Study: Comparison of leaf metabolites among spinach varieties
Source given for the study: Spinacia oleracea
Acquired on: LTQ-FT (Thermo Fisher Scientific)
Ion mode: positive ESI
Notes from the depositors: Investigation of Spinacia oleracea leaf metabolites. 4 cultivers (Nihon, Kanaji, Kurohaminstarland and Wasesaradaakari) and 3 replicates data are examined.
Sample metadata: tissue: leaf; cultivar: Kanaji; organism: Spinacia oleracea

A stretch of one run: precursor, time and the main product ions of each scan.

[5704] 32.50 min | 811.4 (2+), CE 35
666.4 19
680.2 54
681.0 13
723.0 18
736.8 100
737.5 30
788.3 11
1066.5 8
1165.5 16
1222.5 8

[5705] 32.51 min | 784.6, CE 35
502.2 91
504.4 100
522.5 67
554.8 66
601.5 62
643.4 41
688.0 38
693.8 62
699.5 33
775.5 44

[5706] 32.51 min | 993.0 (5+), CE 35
700.5 50
755.8 59
764.8 55
821.1 68
935.3 63
949.2 73
1048.7 100
1104.8 84
1245.6 67
1274.0 59

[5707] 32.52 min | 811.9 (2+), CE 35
666.5 19
680.1 19
680.9 49
723.4 13
736.6 35
737.5 100
788.9 21
794.2 12
1165.5 11
1166.5 13

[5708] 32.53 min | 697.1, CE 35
260.1 10
262.4 3
330.1 11
345.1 100
353.0 14
516.5 5

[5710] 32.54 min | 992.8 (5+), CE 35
700.6 33
840.8 51
892.4 40
945.0 58
1104.8 81
1105.5 43
1107.2 100
1235.7 46
1274.3 54
1376.6 37

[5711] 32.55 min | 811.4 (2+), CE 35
666.3 11
680.2 68
681.0 15
722.8 18
736.5 48
737.1 100
788.2 17
789.0 8
1164.5 12
1165.5 21

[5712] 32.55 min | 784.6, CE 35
448.3 10
453.0 19
502.4 100
504.3 19
520.4 19
522.4 49
554.2 12
598.4 10
643.3 35
738.6 13

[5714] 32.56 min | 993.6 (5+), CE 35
764.7 81
821.3 61
945.2 56
1048.4 55
1049.0 51
1104.9 100
1105.8 96
1107.4 68
1108.2 51
1376.9 49

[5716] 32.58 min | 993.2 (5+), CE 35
700.7 46
764.6 77
944.8 51
1048.2 61
1064.8 44
1104.8 100
1105.5 46
1107.4 89
1145.3 63
1377.2 46

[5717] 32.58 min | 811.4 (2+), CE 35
666.4 19
680.2 52
680.9 15
722.9 20
736.8 100
737.5 36
788.5 25
794.1 9
1165.5 21
1222.5 8

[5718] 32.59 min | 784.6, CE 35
502.4 100
504.2 100
520.5 75
522.3 66
601.7 26
612.8 17
620.3 27
713.6 16
720.9 22
738.4 44

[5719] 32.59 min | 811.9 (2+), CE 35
666.2 11
680.0 13
680.7 56
681.4 20
723.2 21
736.8 57
737.5 100
788.8 19
1165.5 12
1166.5 17

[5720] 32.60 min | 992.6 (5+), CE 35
699.1 21
755.9 30
764.4 51
836.6 21
1048.1 100
1064.2 19
1106.9 59
1144.6 40
1188.8 40
1376.4 65

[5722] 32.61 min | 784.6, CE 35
454.5 52
474.2 33
502.3 93
504.0 100
520.2 44
522.6 40
621.8 45
691.1 35
728.0 64
767.2 43

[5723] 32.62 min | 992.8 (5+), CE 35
764.4 37
917.8 25
945.0 31
949.6 26
1048.5 100
1104.8 62
1107.3 40
1145.3 46
1187.8 26
1376.8 35

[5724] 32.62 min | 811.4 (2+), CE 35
666.5 14
680.2 49
681.0 12
722.9 17
736.8 100
737.5 27
788.5 23
793.8 8
1165.5 16
1222.6 6

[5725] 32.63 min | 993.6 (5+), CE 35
765.3 63
821.2 55
949.3 58
1048.8 84
1104.9 96
1105.7 100
1108.0 57
1236.8 53
1274.8 51
1377.1 70

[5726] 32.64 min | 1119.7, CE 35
485.3 14
711.2 34
726.4 100
804.2 73
829.6 11
933.2 35
939.6 38
956.6 58

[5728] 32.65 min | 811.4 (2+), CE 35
666.7 12
680.2 49
681.0 17
722.9 23
728.0 9
736.7 100
737.5 27
788.5 22
1164.6 9
1165.5 17

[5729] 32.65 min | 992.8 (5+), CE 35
700.6 85
821.2 58
1048.4 83
1104.5 78
1105.2 100
1107.0 36
1114.4 38
1145.3 54
1207.4 36
1376.8 62

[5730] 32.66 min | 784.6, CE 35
240.3 18
419.1 19
502.4 100
504.5 34
519.1 17
522.4 33
594.3 27
601.4 30
738.0 36
748.7 25

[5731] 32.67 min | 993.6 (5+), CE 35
764.6 66
821.2 50
944.9 52
1048.4 84
1049.3 61
1104.9 100
1105.8 74
1108.0 65
1274.3 72
1377.6 70

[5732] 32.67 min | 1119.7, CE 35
484.2 100
743.4 32
777.4 31

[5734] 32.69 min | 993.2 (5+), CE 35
764.6 66
944.7 43
949.3 80
1048.8 83
1065.0 65
1104.8 100
1105.6 61
1236.2 52
1273.9 62
1376.5 66

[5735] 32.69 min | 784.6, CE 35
386.7 25
395.5 39
502.1 32
504.4 95
520.2 68
522.4 44
610.4 54
738.1 68
765.9 100
766.5 27

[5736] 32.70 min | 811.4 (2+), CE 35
666.2 18
680.2 54
680.9 12
722.7 14
736.7 100
737.5 29
788.4 23
793.2 7
1164.5 10
1165.5 18

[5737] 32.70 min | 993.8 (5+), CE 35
764.7 49
945.4 51
1048.3 60
1049.2 65
1104.9 69
1105.7 100
1108.1 49
1236.9 48
1274.5 54
1377.6 51

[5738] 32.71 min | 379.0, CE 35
310.0 32
311.0 100

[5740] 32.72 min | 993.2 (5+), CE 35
764.7 55
821.0 57
949.4 45
1048.3 65
1105.0 100
1105.8 39
1144.9 72
1236.0 49
1274.0 40
1377.4 38

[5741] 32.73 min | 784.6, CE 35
331.3 30
501.8 38
502.6 44
504.5 72
520.3 100
522.3 25
631.6 23
738.1 45
761.6 39
766.3 54

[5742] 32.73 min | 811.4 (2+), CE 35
666.3 16
680.2 43
681.0 14
722.8 14
736.9 100
788.3 12
789.0 7
1066.6 7
1164.5 7
1165.5 16

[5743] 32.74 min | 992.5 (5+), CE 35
368.0 22
737.8 41
821.0 100
862.1 22
1048.1 48
1106.9 91
1188.4 60
1376.2 24
1730.9 67
1948.1 18

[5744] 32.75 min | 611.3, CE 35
195.1 15
366.4 12
397.2 35
398.3 67
399.2 81
438.2 11
448.1 21
449.2 72
450.2 100
579.2 36

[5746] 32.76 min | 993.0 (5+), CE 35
700.6 35
756.1 52
764.3 59
892.4 39
934.7 45
944.7 63
1048.2 49
1104.9 83
1107.0 100
1376.6 40

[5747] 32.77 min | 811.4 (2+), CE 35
666.2 11
680.3 60
722.7 12
736.3 12
737.0 100
788.3 13
789.0 7
793.8 10
1164.7 9
1165.5 15

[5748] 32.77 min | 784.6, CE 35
279.9 18
295.4 18
453.1 15
502.5 100
504.1 41
512.6 23
520.4 21
522.5 35
722.2 18
766.8 26

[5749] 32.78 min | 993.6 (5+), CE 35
700.6 60
945.2 67
949.3 72
1048.3 73
1049.3 61
1104.9 100
1105.5 70
1107.7 85
1236.3 78
1377.0 85

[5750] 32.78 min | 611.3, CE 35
195.2 14
367.2 14
397.2 36
398.2 68
399.2 87
438.3 13
448.2 29
449.2 77
450.2 100
579.2 48

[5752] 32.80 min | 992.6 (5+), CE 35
700.6 30
764.6 43
821.1 31
944.9 35
949.3 49
1048.4 64
1065.0 44
1104.8 100
1107.4 55
1236.5 31

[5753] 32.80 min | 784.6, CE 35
456.2 14
502.1 46
504.5 100
520.5 32
522.4 31
601.6 29
615.3 14
643.2 31
672.5 30
737.6 13

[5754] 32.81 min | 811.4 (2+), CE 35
666.3 14
680.3 80
723.1 14
736.8 100
737.4 28
788.6 24
794.1 8
1165.5 22
1166.5 7
1222.6 10

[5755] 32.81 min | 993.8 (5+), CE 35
764.8 84
945.3 91
1048.3 68
1049.2 96
1104.9 100
1105.6 83
1106.3 71
1108.1 86
1236.8 76
1274.9 96

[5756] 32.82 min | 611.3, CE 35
195.1 15
367.2 10
397.2 47
398.2 70
399.3 85
437.1 11
448.2 20
449.2 74
450.2 100
579.3 46

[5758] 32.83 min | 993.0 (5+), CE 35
765.1 35
935.4 45
1048.4 97
1104.6 100
1107.5 36
1145.0 50
1187.5 36
1245.5 37
1273.9 33
1376.4 41

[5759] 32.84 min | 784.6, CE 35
309.4 45
455.0 53
502.5 100
504.6 29
609.3 42
681.1 51
694.3 28
703.4 36
712.7 24
765.4 34

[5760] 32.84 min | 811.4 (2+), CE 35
666.2 15
679.8 9
680.4 51
722.9 13
736.3 13
737.0 100
788.2 11
788.9 8
1164.5 9
1165.5 21

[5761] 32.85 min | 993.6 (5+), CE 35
764.7 65
821.3 50
944.9 52
1048.9 92
1104.8 87
1105.7 100
1107.8 78
1236.6 71
1275.1 75
1377.5 50

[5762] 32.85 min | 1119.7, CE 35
566.1 13
635.1 57
759.1 55
768.6 45
988.4 51
1084.6 100

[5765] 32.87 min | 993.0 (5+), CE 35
821.1 49
944.8 33
949.3 70
1048.2 100
1064.7 35
1104.7 85
1105.3 37
1107.2 51
1274.1 67
1376.8 43

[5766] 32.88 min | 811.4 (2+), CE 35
666.5 15
680.2 59
680.9 23
722.9 18
736.7 100
737.4 40
788.5 27
793.6 15
1164.6 13
1165.5 19

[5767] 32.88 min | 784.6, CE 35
436.1 39
502.4 100
504.4 47
515.3 44
520.4 67
522.4 33
710.5 37
728.9 85
747.6 32
766.5 36

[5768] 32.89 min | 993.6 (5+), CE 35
764.7 63
945.4 56
949.3 61
1048.4 72
1104.9 100
1105.8 93
1107.6 86
1236.9 55
1274.4 76
1377.6 71

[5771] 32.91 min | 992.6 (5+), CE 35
700.6 51
764.6 61
821.2 33
934.8 37
949.4 69
1048.6 58
1104.9 100
1107.4 50
1273.9 46
1376.9 55

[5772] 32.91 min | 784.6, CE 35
348.9 19
453.3 18
502.5 64
504.4 55
520.5 61
522.5 100
572.7 21
601.5 15
645.2 16
720.8 29

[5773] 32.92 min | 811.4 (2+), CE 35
666.5 13
680.2 56
681.0 13
723.1 17
736.7 100
737.5 28
788.3 17
793.7 9
1164.5 8
1165.5 17

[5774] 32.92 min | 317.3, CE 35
246.3 4
263.4 5
264.3 4
280.4 18
281.3 64
298.3 27
299.3 100

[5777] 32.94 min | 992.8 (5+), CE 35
700.6 40
764.6 82
821.1 52
949.4 59
1048.3 77
1104.9 100
1105.7 40
1107.3 66
1145.0 43
1377.2 41

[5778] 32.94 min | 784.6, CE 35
453.1 44
454.4 22
502.4 100
504.4 38
521.6 22
522.7 38
652.5 43
697.2 25
721.5 21
737.9 37

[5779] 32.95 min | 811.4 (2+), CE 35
666.2 15
680.2 48
680.8 12
723.1 17
736.8 100
737.5 33
788.5 23
794.0 9
1164.5 8
1165.4 18

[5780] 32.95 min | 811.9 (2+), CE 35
666.7 19
679.8 8
680.6 53
723.5 17
736.7 38
737.4 100
789.0 30
794.6 9
1165.5 11
1166.5 15

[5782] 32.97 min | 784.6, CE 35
411.2 20
454.4 37
502.5 29
504.4 100
520.2 46
547.4 21
609.5 28
615.4 20
643.4 29
687.1 21

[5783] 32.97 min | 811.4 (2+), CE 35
666.2 13
680.2 39
680.9 11
722.7 10
736.9 100
788.3 14
793.5 9
1164.5 8
1165.5 16
1222.6 7

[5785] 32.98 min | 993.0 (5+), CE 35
700.7 66
756.1 66
764.5 51
1048.2 100
1065.0 70
1104.4 66
1107.2 80
1144.8 59
1236.1 49
1274.1 62

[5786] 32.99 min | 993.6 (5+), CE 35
764.7 44
1048.3 61
1049.3 40
1065.3 41
1104.8 66
1105.7 100
1107.7 85
1236.8 42
1274.4 54
1377.4 48

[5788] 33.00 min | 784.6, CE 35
453.3 20
454.3 25
502.3 100
504.4 44
522.4 72
576.3 32
601.6 19
609.4 20
643.6 28
720.3 20

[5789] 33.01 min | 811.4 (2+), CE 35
666.1 23
679.8 29
680.4 53
722.6 17
736.3 57
737.0 100
788.2 21
793.2 10
1164.5 18
1165.5 19

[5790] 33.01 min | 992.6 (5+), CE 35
700.6 51
764.5 33
945.0 36
1048.1 59
1104.5 61
1105.2 100
1107.0 49
1145.2 49
1188.4 39
1376.6 42

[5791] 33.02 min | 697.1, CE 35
260.1 8
330.1 16
345.1 100
353.1 9

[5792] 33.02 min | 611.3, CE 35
195.1 15
366.3 11
397.2 34
398.2 63
399.3 81
437.2 11
448.2 21
449.2 79
450.1 100
579.2 46

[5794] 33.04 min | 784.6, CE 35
453.2 39
454.2 9
455.8 12
502.3 89
504.4 100
520.5 44
522.3 48
528.0 10
576.8 14
766.4 42

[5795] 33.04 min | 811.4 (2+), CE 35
666.5 10
680.1 49
680.9 16
722.7 13
736.4 13
737.0 100
788.3 16
1164.7 10
1165.5 15
1222.5 10

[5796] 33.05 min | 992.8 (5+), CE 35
701.0 56
764.5 55
821.2 100
949.2 64
1064.6 72
1105.1 93
1105.7 55
1107.1 96
1145.1 93
1274.4 64

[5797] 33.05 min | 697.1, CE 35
260.1 9
330.2 14
345.1 100
353.1 8

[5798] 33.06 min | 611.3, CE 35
195.2 14
369.2 13
397.2 33
398.3 74
399.2 89
448.2 20
449.2 74
450.2 100
578.3 10
579.3 40

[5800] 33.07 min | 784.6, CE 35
453.4 42
474.1 65
495.8 50
502.3 86
504.5 65
522.6 58
557.4 100
601.3 65
604.2 38
643.5 37

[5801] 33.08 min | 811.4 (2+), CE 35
666.2 16
679.9 18
680.6 51
722.8 15
736.4 31
737.1 100
788.6 23
793.6 13
1164.6 12
1165.5 17

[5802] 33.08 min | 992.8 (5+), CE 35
700.3 37
764.5 38
821.2 65
949.3 42
1048.4 81
1104.9 100
1105.6 42
1107.8 49
1189.0 55
1274.0 48

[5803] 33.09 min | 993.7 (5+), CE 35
764.7 58
821.5 45
944.9 46
1048.7 100
1104.9 66
1105.8 76
1108.0 83
1145.5 54
1274.3 51
1377.5 63

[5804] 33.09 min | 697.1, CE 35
260.1 7
262.4 5
330.1 17
345.0 100
353.1 11
516.4 5

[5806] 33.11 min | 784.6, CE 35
307.3 15
454.4 28
502.1 36
504.3 100
520.3 24
555.4 50
578.3 21
609.4 19
621.7 47
645.4 28

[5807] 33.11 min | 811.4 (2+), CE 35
666.1 16
679.9 18
680.5 56
722.8 16
736.8 100
737.5 29
788.4 24
793.6 10
1164.5 10
1165.5 18

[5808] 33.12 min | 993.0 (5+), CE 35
736.9 62
764.4 48
1048.6 100
1064.5 93
1104.3 58
1145.3 79
1188.8 63
1207.6 51
1273.8 73
1274.8 45

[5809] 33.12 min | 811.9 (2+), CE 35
667.0 15
680.3 40
681.0 41
723.7 12
736.8 47
737.5 100
788.9 31
794.1 13
1165.5 13
1166.5 14

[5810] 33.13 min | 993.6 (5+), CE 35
764.7 46
821.2 38
918.4 41
945.1 54
1048.4 56
1049.1 39
1105.4 100
1107.8 70
1236.3 36
1377.4 40

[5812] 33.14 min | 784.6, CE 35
453.3 39
501.9 100
502.6 56
504.4 94
520.5 23
522.4 31
609.5 23
702.7 22
737.8 39
766.5 61

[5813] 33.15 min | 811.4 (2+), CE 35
666.2 18
680.2 51
681.0 16
722.8 12
736.8 100
737.5 28
788.5 31
793.6 11
1164.5 11
1165.5 16

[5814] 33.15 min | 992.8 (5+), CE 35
764.5 37
944.9 58
949.3 100
1048.0 70
1048.8 58
1104.5 34
1105.3 77
1189.0 44
1236.1 45
1376.3 63

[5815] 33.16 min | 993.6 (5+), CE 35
701.1 46
764.7 57
945.1 81
949.2 50
1048.9 100
1104.9 79
1105.8 84
1107.7 91
1236.7 46
1377.7 54

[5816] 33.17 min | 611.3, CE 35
195.2 13
370.3 12
397.2 37
398.2 54
399.2 85
438.1 18
448.3 18
449.3 73
450.3 100
579.3 46

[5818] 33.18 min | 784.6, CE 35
343.6 19
502.4 76
504.3 94
517.5 22
520.6 38
522.2 100
525.4 20
601.7 70
656.4 27
746.4 58

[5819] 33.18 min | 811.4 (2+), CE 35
666.1 15
680.2 48
681.0 12
722.7 15
736.7 100
737.4 23
788.2 20
1164.5 10
1165.5 16
1222.5 8

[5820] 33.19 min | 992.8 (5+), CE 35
765.1 62
911.5 52
945.0 100
1048.7 63
1104.5 89
1105.2 85
1188.9 55
1207.4 48
1235.8 78
1274.5 78

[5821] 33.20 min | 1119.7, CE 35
736.2 68
809.2 84
939.9 41
1063.2 39
1090.8 100
1101.9 45

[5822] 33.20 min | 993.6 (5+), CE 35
700.7 47
765.0 53
935.0 54
945.1 65
1048.3 78
1049.0 53
1104.8 52
1105.5 100
1107.7 98
1274.7 48

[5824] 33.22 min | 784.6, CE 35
502.4 100
504.4 23
520.5 73
522.4 34
620.6 11
643.1 11
672.2 18
720.2 19
721.2 32
740.4 16

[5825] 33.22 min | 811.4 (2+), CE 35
666.4 15
680.2 59
681.0 14
722.9 22
736.7 100
737.4 33
788.4 27
1066.4 7
1165.5 17
1222.6 9

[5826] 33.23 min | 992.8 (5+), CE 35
764.3 33
821.0 52
911.9 32
949.6 71
1104.7 100
1107.0 55
1145.1 44
1207.4 44
1274.2 57
1376.4 43

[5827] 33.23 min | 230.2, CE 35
212.3 100

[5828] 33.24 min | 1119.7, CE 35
322.3 18
487.4 55
536.5 15
759.3 40
795.4 26
819.3 100
830.5 75
978.0 30
1064.6 42
1102.9 35

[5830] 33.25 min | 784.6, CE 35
484.0 13
502.5 100
504.3 60
520.5 18
522.4 18
554.0 30
672.4 8
737.3 15
764.4 9
766.5 19

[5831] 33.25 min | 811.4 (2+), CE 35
666.4 14
680.3 54
722.7 11
728.0 7
736.9 100
737.8 7
788.4 19
793.7 11
1164.6 10
1165.5 16

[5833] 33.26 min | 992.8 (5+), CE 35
700.6 95
821.1 71
949.3 74
1048.3 87
1104.8 96
1105.4 68
1107.4 100
1145.3 69
1273.9 87
1376.9 74

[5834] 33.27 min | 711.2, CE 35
260.1 4
344.0 13
353.0 8
359.1 100

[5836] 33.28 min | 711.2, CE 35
260.2 4
344.1 11
353.0 9
359.1 100

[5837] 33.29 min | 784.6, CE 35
337.5 33
474.2 21
502.3 74
504.3 100
520.3 45
522.5 52
601.2 38
610.2 21
737.5 20
752.2 29

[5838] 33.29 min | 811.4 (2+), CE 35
666.2 14
680.2 59
681.0 16
722.8 18
736.8 100
737.4 30
788.5 22
793.7 12
1165.6 20
1222.5 9

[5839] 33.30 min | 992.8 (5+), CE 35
700.3 28
821.3 33
935.0 39
944.8 43
949.3 27
1048.2 52
1065.5 35
1104.8 100
1107.5 43
1376.6 53

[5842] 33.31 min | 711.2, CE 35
260.2 4
344.1 11
353.1 8
359.1 100

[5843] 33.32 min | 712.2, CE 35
260.1 5
344.1 16
345.2 10
353.0 9
354.1 7
359.1 95
360.1 100

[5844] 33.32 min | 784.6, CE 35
453.2 29
502.3 61
504.1 76
513.2 23
520.4 100
522.3 56
548.0 56
601.5 26
737.5 59
766.5 24

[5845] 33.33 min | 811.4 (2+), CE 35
666.3 21
680.2 52
681.0 16
723.0 20
736.8 100
737.5 30
788.5 28
793.5 10
1164.6 12
1165.5 16

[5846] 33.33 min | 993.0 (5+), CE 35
700.6 45
764.5 28
945.2 34
1048.3 46
1064.8 43
1105.0 100
1106.9 35
1145.0 24
1235.5 25
1274.0 51

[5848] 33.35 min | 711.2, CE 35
260.1 4
344.1 12
353.1 8
359.1 100

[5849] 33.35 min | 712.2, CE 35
260.1 4
261.2 4
344.1 13
345.1 11
353.1 8
354.0 7
359.1 100
360.1 93

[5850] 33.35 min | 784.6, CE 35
432.2 20
502.7 68
504.4 100
522.3 55
524.5 20
548.0 42
622.5 21
643.7 11
737.0 33
738.4 86

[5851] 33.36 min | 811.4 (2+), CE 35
666.2 16
679.8 15
680.5 52
722.7 14
736.8 100
737.5 26
788.5 17
793.6 10
1164.6 11
1165.5 18

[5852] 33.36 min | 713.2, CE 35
260.1 6
344.0 12
345.0 12
346.0 11
353.0 8
354.1 7
355.1 7
359.1 88
360.1 100
361.1 94
